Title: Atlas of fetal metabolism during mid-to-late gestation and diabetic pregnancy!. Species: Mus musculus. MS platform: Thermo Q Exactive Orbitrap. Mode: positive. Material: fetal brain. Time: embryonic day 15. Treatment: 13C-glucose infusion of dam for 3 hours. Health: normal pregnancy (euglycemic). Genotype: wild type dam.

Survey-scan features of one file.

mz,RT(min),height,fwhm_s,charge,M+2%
263.049,8.25,1.0e5,49,-,-
116.034,8.25,9.3e4,16,-,-
88.040,8.25,8.7e4,25,-,-
360.149,8.25,8.6e4,29,-,-
485.129,8.25,7.7e4,16,-,-
359.147,8.25,5.8e4,16,-,-
177.100,8.25,5.4e4,19,-,-
113.071,8.25,5.0e4,16,-,-
137.055,8.30,1.5e5,19,-,-
428.178,8.30,1.4e5,16,-,-
264.047,8.30,9.3e4,49,-,-
175.090,8.30,8.0e4,35,-,-
176.047,8.30,6.5e4,16,-,-
271.103,8.30,5.2e4,19,-,-
381.078,8.30,4.2e4,9,-,-
270.100,8.30,3.7e4,16,-,-
378.069,8.35,2.3e5,19,1,-
511.095,8.35,1.8e5,16,-,-
302.063,8.35,1.7e5,19,-,-
238.092,8.35,7.0e4,19,-,-
156.055,8.35,6.6e4,19,-,-
198.013,8.35,5.6e4,16,-,-
275.052,8.35,4.8e4,19,-,-
560.078,8.35,4.3e4,13,-,-
221.113,8.35,4.2e4,13,-,-
309.068,8.35,4.0e4,13,-,-
134.063,8.35,3.8e4,13,-,-
456.200,8.35,3.5e4,13,-,-
360.060,8.35,3.3e4,13,-,-
306.092,8.35,2.9e4,22,-,-
195.003,8.41,1.9e5,16,-,-
190.107,8.41,1.8e5,331,-,-
282.118,8.41,1.3e5,22,-,-
112.051,8.41,1.3e5,22,-,-
359.096,8.41,1.1e5,19,-,-
193.058,8.41,9.2e4,16,-,-
306.058,8.41,8.9e4,16,-,-
88.113,8.41,8.6e4,19,-,-
340.027,8.41,7.0e4,29,-,-
132.065,8.41,5.7e4,79,-,-
308.065,8.41,5.2e4,16,-,-
248.053,8.41,4.8e4,19,-,-
134.081,8.41,4.6e4,25,-,-
187.019,8.41,4.3e4,22,-,-
264.039,8.41,4.2e4,13,-,-
284.052,8.41,4.1e4,16,-,-
185.103,8.41,3.7e4,22,-,-
185.008,8.41,3.4e4,19,-,-
250.998,8.41,3.0e4,13,-,-
257.149,8.41,2.7e4,53,-,-
423.182,8.41,2.1e4,99,-,-
212.012,8.46,2.0e5,28,-,-
431.072,8.46,1.1e5,19,-,-
212.104,8.46,9.7e4,92,-,-
700.148,8.46,5.2e4,13,-,-
310.112,8.46,5.1e4,16,-,-
164.055,8.46,4.8e4,22,-,-
280.102,8.46,2.3e4,13,-,-
83.061,8.46,1.6e4,53,-,-
365.206,8.46,1.5e4,310,-,-
151.090,8.46,1.4e4,22,-,-
212.129,8.51,1.6e5,35,-,-
384.056,8.51,1.1e5,19,-,-
172.072,8.51,9.8e4,22,-,-
212.053,8.51,6.4e4,38,-,-
146.980,8.51,3.7e4,229,-,-
387.066,8.51,3.2e4,13,-,-
508.108,8.51,3.2e4,13,-,-
125.071,8.51,3.1e4,235,-,-
276.084,8.51,2.5e4,13,-,-
101.071,8.51,2.0e4,76,-,-
151.111,8.51,1.8e4,13,-,-
819.123,8.57,1.7e5,13,1,-
234.025,8.57,1.3e5,19,-,-
342.069,8.57,1.1e5,19,-,-
205.082,8.57,1.1e5,22,-,-
611.098,8.57,9.2e4,19,1,44
630.070,8.57,6.6e4,19,-,-
519.126,8.57,6.1e4,19,-,-
445.060,8.57,5.7e4,13,-,-
850.106,8.57,5.3e4,13,-,-
536.078,8.57,5.1e4,13,-,-
279.686,8.57,4.8e4,25,-,-
216.014,8.57,4.5e4,19,-,-
614.108,8.57,4.2e4,19,-,-
442.184,8.57,3.3e4,16,-,-
661.053,8.57,3.1e4,13,-,-
171.138,8.57,1.8e4,76,-,-
290.268,8.57,1.6e4,199,-,-
290.020,8.62,1.3e5,16,-,-
212.125,8.62,1.2e5,16,-,-
615.153,8.62,1.1e5,19,1,-
491.032,8.62,9.8e4,19,1,-
450.018,8.62,9.0e4,16,-,-
213.040,8.62,8.6e4,16,-,-
180.087,8.62,7.9e4,19,-,-
400.243,8.62,7.7e4,312,-,-
639.123,8.62,7.4e4,19,-,-
855.065,8.62,7.1e4,13,-,-
260.053,8.62,5.8e4,19,-,-
432.049,8.62,5.0e4,16,-,-
109.076,8.62,4.6e4,22,-,-
227.223,8.62,4.4e4,35,-,-
255.064,8.62,3.9e4,19,-,-
138.055,8.62,3.8e4,19,-,-
433.052,8.62,3.7e4,19,-,-
313.175,8.62,3.7e4,309,-,-
422.035,8.62,3.6e4,16,-,-
506.013,8.62,3.5e4,19,-,-
175.082,8.62,3.4e4,19,-,-
192.103,8.62,3.0e4,16,-,-
195.016,8.62,2.9e4,13,-,-
295.095,8.62,2.8e4,12,-,-
450.004,8.62,2.4e4,16,-,-
196.080,8.62,2.3e4,93,-,-
193.133,8.62,2.0e4,177,-,-
168.065,8.62,1.8e4,35,-,-
631.133,8.62,1.7e4,13,-,-
207.124,8.62,1.5e4,29,-,-
126.103,8.67,2.3e5,25,1,-
146.027,8.67,2.1e5,19,1,-
148.034,8.67,7.7e4,19,-,-
193.032,8.67,2.8e4,19,-,-
327.008,8.67,2.3e4,279,-,-
630.131,8.67,1.7e4,12,-,-
520.181,8.67,1.7e4,35,-,-
494.080,8.72,1.3e5,16,-,-
749.106,8.72,1.3e5,16,1,-
890.125,8.72,6.7e4,12,-,-
347.166,8.72,3.7e4,12,-,-
422.223,8.72,2.5e4,19,-,-
272.087,8.72,2.2e4,19,-,-
141.981,8.78,2.2e5,16,-,-
710.073,8.78,1.2e5,16,-,-
142.007,8.78,9.7e4,25,-,-
156.025,8.78,7.3e4,16,-,-
635.099,8.78,6.5e4,12,-,-
851.092,8.78,6.2e4,16,-,-
469.105,8.78,4.5e4,22,-,-
262.026,8.78,2.3e4,16,-,-
156.102,8.78,2.3e4,34,-,-
157.097,8.78,2.0e4,160,-,-
241.048,8.83,1.9e5,22,-,-
305.027,8.83,1.7e5,25,-,-
220.003,8.83,1.4e5,25,-,-
446.046,8.83,9.9e4,19,-,-
466.020,8.83,8.5e4,16,-,-
143.023,8.83,7.5e4,25,-,-
587.064,8.83,5.3e4,16,-,-
728.082,8.83,3.9e4,13,-,-
607.039,8.83,3.8e4,13,-,-
246.048,8.83,3.4e4,16,-,-
142.038,8.83,2.7e4,19,-,-
382.067,8.83,2.7e4,16,-,-
204.134,8.83,2.4e4,13,-,-
184.110,8.83,1.6e4,34,-,-
282.279,8.88,1.2e5,201,-,-
319.161,8.88,1.2e5,16,-,-
343.011,8.88,1.1e5,19,-,-
349.054,8.88,1.0e5,19,-,-
157.074,8.88,7.2e4,28,-,-
156.128,8.88,7.0e4,53,-,-
146.165,8.88,6.3e4,13,-,-
494.132,8.88,5.0e4,19,-,-
156.083,8.88,4.7e4,35,-,-
232.140,8.88,4.5e4,19,-,-
156.082,8.88,4.4e4,28,-,-
335.063,8.88,3.4e4,16,-,-
205.022,8.88,3.3e4,16,-,-
446.032,8.88,2.8e4,13,-,-
490.072,8.88,2.8e4,19,-,-
312.131,8.88,2.7e4,16,-,-
212.073,8.88,2.6e4,44,-,-
245.089,8.88,2.4e4,13,-,-
309.165,8.88,2.1e4,60,-,-
145.133,8.88,2.0e4,16,-,-
137.046,8.88,1.9e4,13,-,-
432.237,8.88,1.8e4,293,-,-
142.071,8.94,1.9e5,25,-,-
141.983,8.94,1.5e5,25,-,-
262.103,8.94,1.2e5,35,1,-
250.050,8.94,8.2e4,19,-,-
519.178,8.94,8.0e4,50,-,-
290.145,8.94,3.9e4,13,-,-
449.109,8.94,3.6e4,28,-,-
156.057,8.94,3.5e4,41,-,-
233.149,8.94,3.5e4,19,-,-
304.161,8.94,3.4e4,19,-,-
247.140,8.94,3.0e4,13,-,-
468.121,8.94,2.8e4,13,-,-
277.096,8.94,2.6e4,22,-,-
261.120,8.94,2.6e4,41,-,-
382.133,8.94,2.6e4,25,-,-
219.134,8.94,2.6e4,13,-,-
409.121,8.94,2.5e4,13,-,-
559.157,8.94,2.3e4,28,-,-
156.050,8.94,2.3e4,19,-,-
141.113,8.94,2.1e4,796,-,-
284.042,8.94,2.0e4,16,-,-
248.170,8.94,1.9e4,156,-,-
335.103,8.94,1.5e4,16,-,-
278.098,8.94,1.5e4,13,-,-
248.052,8.94,1.2e4,13,-,-
221.077,8.99,1.2e5,19,-,-
142.021,8.99,1.1e5,25,-,-
663.059,8.99,1.1e5,13,-,-
235.092,8.99,8.6e4,31,-,-
184.044,8.99,7.9e4,28,-,-
305.108,8.99,4.3e4,15,-,-
545.986,8.99,4.1e4,15,-,-
214.014,8.99,3.8e4,13,-,-
142.050,8.99,3.8e4,16,-,-
380.157,8.99,2.9e4,22,-,-
209.059,8.99,2.8e4,22,-,-
217.082,8.99,2.4e4,22,-,-
168.069,8.99,2.0e4,156,-,-
522.201,8.99,1.9e4,19,-,-
329.156,8.99,1.8e4,16,-,-
89.071,8.99,1.7e4,123,-,-
84.044,8.99,1.6e4,31,-,-
282.221,8.99,1.4e4,41,-,-
306.075,8.99,1.2e4,22,-,-
114.055,8.99,1.2e4,25,-,-
219.026,9.04,2.2e5,25,-,-
335.073,9.04,1.0e5,18,-,-
122.081,9.04,8.3e4,491,-,-
248.087,9.04,7.8e4,15,-,-
422.978,9.04,7.0e4,12,-,-
522.040,9.04,6.0e4,12,-,-
465.078,9.04,5.3e4,15,-,-
639.123,9.04,4.7e4,15,-,-
308.109,9.04,3.9e4,22,-,-
106.050,9.04,3.8e4,28,-,-
308.106,9.04,3.6e4,22,-,-
212.116,9.04,3.3e4,67,-,-
476.092,9.04,3.0e4,12,-,-
381.022,9.04,3.0e4,12,-,-
403.003,9.04,2.8e4,15,-,-
179.048,9.04,2.5e4,38,-,-
221.024,9.04,2.3e4,12,-,-
500.966,9.04,2.2e4,12,-,-
76.021,9.04,1.8e4,32,-,-
165.113,9.04,1.5e4,198,-,-
150.058,9.04,1.4e4,45,-,-
238.092,9.04,1.3e4,28,-,-
117.066,9.04,1.2e4,293,-,-
310.086,9.09,2.2e5,31,1,-
256.102,9.09,1.6e5,19,-,-
213.094,9.09,9.1e4,56,-,-
617.948,9.09,7.6e4,28,-,-
233.113,9.09,6.4e4,15,-,-
299.969,9.09,5.9e4,19,-,-
502.943,9.09,4.9e4,15,-,-
228.123,9.09,4.5e4,114,-,-
543.074,9.09,3.6e4,12,-,-
160.097,9.09,3.4e4,205,-,-
308.233,9.09,3.4e4,31,-,-
308.072,9.09,3.3e4,37,-,-
308.148,9.09,3.0e4,35,-,-
293.097,9.09,2.8e4,28,-,-
176.092,9.09,2.7e4,44,-,-
179.982,9.09,2.7e4,38,-,-
237.196,9.09,2.6e4,512,-,-
311.100,9.09,2.6e4,31,-,-
198.171,9.09,2.5e4,19,-,-
706.368,9.09,2.5e4,32,-,-
706.225,9.09,2.4e4,28,-,-
333.086,9.09,2.4e4,38,-,-
285.093,9.09,1.9e4,22,-,-
233.059,9.09,1.3e4,22,-,-
77.022,9.09,1.2e4,12,-,-
279.047,9.14,2.4e5,12,-,-
212.086,9.14,1.4e5,146,-,-
588.085,9.14,1.1e5,15,-,-
389.131,9.14,1.1e5,19,-,-
402.055,9.14,1.0e5,19,1,-
618.073,9.14,6.2e4,32,-,-
379.935,9.14,5.6e4,19,-,-
617.822,9.14,5.4e4,28,2,-
457.925,9.14,4.5e4,22,-,-
261.985,9.14,4.0e4,22,-,-
132.102,9.14,3.9e4,146,-,-
205.035,9.14,3.7e4,44,-,-
181.070,9.14,3.4e4,12,-,-
202.974,9.14,3.1e4,19,-,-
307.945,9.14,3.0e4,44,-,-
285.120,9.14,2.6e4,25,-,-
705.938,9.14,2.5e4,35,-,-
617.696,9.14,2.0e4,28,-,-
301.070,9.14,1.8e4,12,-,-
276.074,9.14,1.8e4,22,-,-
166.086,9.14,1.7e4,22,-,-
401.917,9.14,1.5e4,16,-,-
224.128,9.14,9.9e3,25,-,-
74.097,9.19,1.2e5,22,-,-
212.179,9.19,1.2e5,16,-,-
205.082,9.19,1.1e5,15,-,-
198.076,9.19,8.5e4,19,-,-
282.100,9.19,6.9e4,31,-,-
459.901,9.19,5.2e4,15,-,-
618.198,9.19,4.8e4,28,-,-
212.108,9.19,4.5e4,146,-,-
706.082,9.19,4.4e4,12,-,-
212.111,9.19,4.0e4,50,-,-
545.043,9.19,3.6e4,13,-,-
562.154,9.19,3.5e4,16,-,-
203.020,9.19,2.9e4,19,-,-
152.070,9.19,2.9e4,19,-,-
308.030,9.19,2.9e4,32,-,-
398.993,9.19,2.8e4,22,-,-
353.920,9.19,2.8e4,16,-,-
304.059,9.19,2.5e4,19,-,-
284.133,9.19,2.3e4,25,-,-
198.068,9.19,2.1e4,12,-,-
433.886,9.19,2.1e4,16,-,-
161.128,9.19,2.0e4,16,-,-
416.859,9.19,1.7e4,13,-,-
198.112,9.19,1.7e4,118,-,-
430.861,9.19,1.6e4,13,-,-
287.033,9.19,1.6e4,16,-,-
301.016,9.19,1.6e4,19,-,-
104.059,9.19,1.6e4,78,-,-
309.015,9.19,1.2e4,12,-,-
226.107,9.19,9.8e3,109,-,-
212.014,9.24,1.4e5,31,1,-
278.063,9.24,1.4e5,25,-,-
243.026,9.24,1.2e5,22,1,-
133.125,9.24,1.2e5,19,-,-
283.018,9.24,9.1e4,19,-,-
414.883,9.24,5.8e4,19,-,-
171.005,9.24,5.2e4,16,-,-
215.102,9.24,4.5e4,22,-,-
256.927,9.24,4.4e4,25,-,-
212.136,9.24,4.4e4,56,-,-
469.049,9.24,3.7e4,16,-,-
336.893,9.24,3.6e4,19,-,-
184.142,9.24,2.3e4,22,-,-
496.970,9.24,2.2e4,19,-,-
174.015,9.24,2.0e4,13,-,-
184.137,9.24,2.0e4,26,-,-
512.947,9.24,2.0e4,19,-,-
249.046,9.24,1.9e4,16,-,-
284.083,9.24,1.8e4,19,-,-
246.036,9.24,1.8e4,16,-,-
281.073,9.24,1.8e4,19,-,-
596.060,9.24,1.7e4,25,-,-
207.124,9.24,1.5e4,123,-,-
210.061,9.24,1.3e4,31,-,-
414.970,9.24,1.2e4,22,-,-
118.052,9.24,9.7e3,29,-,-
261.036,9.30,2.3e5,19,1,12
273.036,9.30,8.6e4,19,-,-
308.075,9.30,4.8e4,22,-,-
274.040,9.30,3.5e4,16,-,-
219.005,9.30,3.5e4,16,-,-
278.909,9.30,3.2e4,19,-,-
267.056,9.30,3.0e4,16,-,-
275.043,9.30,3.0e4,16,-,-
358.875,9.30,2.7e4,16,-,-
276.047,9.30,2.7e4,16,-,-
237.015,9.30,2.3e4,16,-,-
277.050,9.30,2.1e4,13,-,-
436.865,9.30,2.0e4,16,-,-
193.988,9.30,2.0e4,19,-,-
244.117,9.30,1.9e4,102,-,-
198.943,9.30,1.8e4,13,-,-
273.954,9.30,1.3e4,13,-,-
221.011,9.30,1.2e4,13,-,-
191.066,9.35,2.1e5,19,1,-
205.154,9.35,1.5e5,23,1,-
231.011,9.35,5.4e4,22,-,-
176.961,9.35,4.6e4,28,-,-
313.029,9.35,4.0e4,16,-,-
303.047,9.35,3.3e4,20,-,-
291.047,9.35,3.2e4,19,-,-
240.925,9.35,2.9e4,19,-,-
347.166,9.35,2.7e4,13,-,-
308.152,9.35,2.0e4,26,-,-
321.057,9.35,1.9e4,13,-,-
332.053,9.35,1.8e4,22,-,-
104.118,9.40,1.1e5,13,-,-
333.059,9.40,2.6e4,19,-,-
337.171,9.40,2.3e4,19,-,-
346.124,9.40,2.1e4,20,-,-
246.985,9.40,1.2e4,13,-,-
291.129,9.46,1.5e5,19,-,-
586.094,9.46,1.2e5,16,-,-
587.098,9.46,1.2e5,16,-,-
104.103,9.46,8.6e4,20,-,-
590.108,9.46,8.2e4,16,-,-
588.101,9.46,7.5e4,16,1,-
292.133,9.46,6.7e4,16,-,-
226.055,9.46,6.4e4,29,-,-
293.136,9.46,4.2e4,16,-,-
428.078,9.46,3.8e4,16,-,-
589.043,9.46,3.0e4,13,-,-
665.038,9.46,2.3e4,13,-,-
294.139,9.46,2.1e4,16,-,-
319.160,9.46,2.1e4,16,-,-
502.985,9.46,1.8e4,16,-,-
